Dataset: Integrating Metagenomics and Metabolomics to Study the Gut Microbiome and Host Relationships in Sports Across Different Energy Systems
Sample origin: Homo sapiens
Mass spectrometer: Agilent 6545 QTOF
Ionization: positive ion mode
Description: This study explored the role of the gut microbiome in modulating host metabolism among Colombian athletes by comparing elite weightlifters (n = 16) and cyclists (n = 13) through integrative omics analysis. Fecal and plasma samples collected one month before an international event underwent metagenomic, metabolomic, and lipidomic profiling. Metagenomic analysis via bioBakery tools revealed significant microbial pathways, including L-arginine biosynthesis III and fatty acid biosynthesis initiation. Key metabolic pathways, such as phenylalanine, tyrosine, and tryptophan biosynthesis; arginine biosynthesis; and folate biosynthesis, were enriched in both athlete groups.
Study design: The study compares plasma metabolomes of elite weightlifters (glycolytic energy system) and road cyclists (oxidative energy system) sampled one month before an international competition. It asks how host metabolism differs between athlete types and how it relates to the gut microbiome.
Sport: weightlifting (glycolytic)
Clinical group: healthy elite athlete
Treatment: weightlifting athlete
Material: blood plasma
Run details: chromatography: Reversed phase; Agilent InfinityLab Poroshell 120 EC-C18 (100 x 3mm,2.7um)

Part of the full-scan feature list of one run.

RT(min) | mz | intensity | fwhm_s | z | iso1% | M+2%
17.89 | 86.941 | 3.5e3 | 18 | - | - | -
17.89 | 799.029 | 3.4e3 | 14 | 2 | 133 | -
17.89 | 90.933 | 2.6e3 | 18 | - | - | -
17.89 | 864.507 | 2.2e3 | 8 | - | - | -
17.89 | 1010.426 | 2.2e3 | 15 | - | - | -
17.89 | 706.591 | 2.0e3 | 10 | - | - | -
17.89 | 923.477 | 1.9e3 | 10 | - | - | -
17.89 | 117.091 | 1.9e3 | 15 | - | - | -
17.89 | 720.584 | 1.8e3 | 8 | - | - | -
17.89 | 754.604 | 1.7e3 | 10 | - | - | -
17.89 | 794.725 | 1.7e3 | 5 | - | - | -
17.91 | 800.034 | 3.3e3 | 15 | - | - | -
17.91 | 748.594 | 2.7e3 | 8 | - | - | -
17.91 | 728.582 | 2.4e3 | 10 | - | - | -
17.91 | 800.577 | 2.4e3 | 10 | - | - | -
17.92 | 886.506 | 8.1e3 | 18 | 1 | 59 | -
17.92 | 87.936 | 6.6e3 | 20 | - | - | -
17.92 | 888.520 | 5.4e3 | 18 | 1 | 58 | 58
17.92 | 102.955 | 4.7e3 | 23 | - | - | -
17.92 | 799.638 | 2.7e3 | 8 | 1 | 67 | -
17.92 | 912.522 | 2.1e3 | 15 | - | - | -
17.92 | 194.852 | 1.9e3 | 7 | - | - | -
17.92 | 743.649 | 1.5e3 | 9 | - | - | -
17.94 | 98.972 | 5.7e3 | 25 | - | - | -
17.94 | 800.540 | 5.3e3 | 15 | 2 | 53 | -
17.94 | 148.868 | 3.2e3 | 10 | - | - | -
17.94 | 151.871 | 2.7e3 | 13 | - | - | -
17.94 | 812.036 | 2.7e3 | 17 | 2 | 115 | -
17.94 | 326.789 | 2.2e3 | 12 | - | - | -
17.94 | 1034.429 | 2.1e3 | 14 | - | - | -
17.94 | 336.327 | 1.9e3 | 9 | - | - | -
17.94 | 339.164 | 1.6e3 | 15 | - | - | -
17.96 | 250.863 | 7.4e3 | 11 | - | - | -
17.96 | 149.876 | 3.4e3 | 11 | - | - | -
17.96 | 813.551 | 2.8e3 | 15 | 2 | 68 | -
17.96 | 506.361 | 2.8e3 | 20 | - | - | -
17.96 | 728.555 | 2.3e3 | 15 | - | - | -
17.96 | 324.791 | 2.2e3 | 14 | - | - | -
17.96 | 629.379 | 2.1e3 | 26 | - | - | -
17.96 | 776.580 | 1.9e3 | 13 | - | - | -
17.96 | 599.505 | 1.9e3 | 21 | - | - | -
17.96 | 1036.439 | 1.8e3 | 8 | - | - | -
17.96 | 1032.428 | 1.7e3 | 10 | - | - | -
17.96 | 878.490 | 1.6e3 | 21 | - | - | -
17.97 | 252.858 | 5.7e3 | 10 | - | - | -
17.97 | 502.330 | 3.7e3 | 20 | - | - | -
17.97 | 706.584 | 2.2e3 | 32 | - | - | -
17.97 | 166.878 | 1.9e3 | 9 | - | - | -
17.97 | 776.612 | 1.6e3 | 7 | - | - | -
17.99 | 115.964 | 4.7e3 | 28 | - | - | -
17.99 | 337.168 | 4.2e3 | 15 | - | - | -
17.99 | 575.504 | 2.4e3 | 24 | - | - | -
17.99 | 1008.425 | 2.3e3 | 9 | - | - | -
17.99 | 101.959 | 2.3e3 | 19 | - | - | -
17.99 | 750.542 | 2.1e3 | 16 | - | - | -
17.99 | 824.654 | 1.9e3 | 7 | - | - | -
17.99 | 361.167 | 1.9e3 | 16 | - | - | -
17.99 | 76.933 | 1.9e3 | 18 | - | - | -
17.99 | 811.032 | 1.9e3 | 14 | - | - | -
17.99 | 254.855 | 1.9e3 | 10 | - | - | -
17.99 | 108.943 | 1.8e3 | 9 | - | - | -
17.99 | 57.950 | 1.3e3 | 9 | - | - | -
18.01 | 59.931 | 5.9e3 | 21 | - | - | -
18.01 | 585.374 | 2.1e3 | 27 | - | - | -
18.01 | 147.860 | 1.9e3 | 6 | - | - | -
18.01 | 192.857 | 1.9e3 | 10 | - | - | -
18.01 | 888.567 | 1.6e3 | 12 | - | - | -
18.01 | 859.532 | 1.3e3 | 13 | - | - | -
18.02 | 91.940 | 2.5e3 | 24 | - | - | -
18.02 | 899.498 | 2.2e3 | 26 | - | - | -
18.02 | 868.509 | 1.8e3 | 17 | 1 | 76 | -
18.02 | 419.316 | 1.7e3 | 15 | - | - | -
18.04 | 751.571 | 1.8e3 | 6 | - | - | -
18.04 | 135.117 | 1.8e3 | 15 | - | - | -
18.04 | 922.461 | 1.7e3 | 16 | - | - | -
18.04 | 279.233 | 1.3e3 | 6 | - | - | -
18.06 | 74.938 | 3.6e3 | 29 | - | - | -
18.06 | 75.954 | 2.9e3 | 27 | - | - | -
18.06 | 279.093 | 2.1e3 | 10 | - | - | -
18.06 | 910.511 | 1.9e3 | 18 | - | - | -
18.06 | 584.930 | 1.7e3 | 8 | - | - | -
18.06 | 132.102 | 1.4e3 | 15 | - | - | -
18.06 | 776.570 | 1.3e3 | 17 | - | - | -
18.07 | 62.929 | 2.8e3 | 36 | - | - | -
18.07 | 859.500 | 2.6e3 | 23 | - | - | -
18.07 | 485.358 | 2.3e3 | 19 | - | - | -
18.07 | 826.546 | 2.3e3 | 15 | 1 | 77 | -
18.07 | 867.493 | 1.8e3 | 7 | - | - | -
18.07 | 850.550 | 1.7e3 | 11 | - | - | -
18.07 | 104.953 | 1.6e3 | 17 | - | - | -
18.07 | 867.511 | 1.5e3 | 17 | - | - | -
18.09 | 864.491 | 3.4e3 | 27 | 1 | 69 | -
18.09 | 504.345 | 2.7e3 | 18 | - | - | -
18.09 | 114.956 | 2.4e3 | 21 | - | - | -
18.09 | 661.529 | 2.4e3 | 18 | 1 | 63 | -
18.09 | 73.930 | 1.9e3 | 9 | - | - | -
18.09 | 841.490 | 1.8e3 | 13 | - | - | -
18.09 | 601.519 | 1.3e3 | 14 | - | - | -
18.09 | 858.531 | 1.2e3 | 7 | - | - | -
18.10 | 93.956 | 3.3e3 | 31 | - | - | -
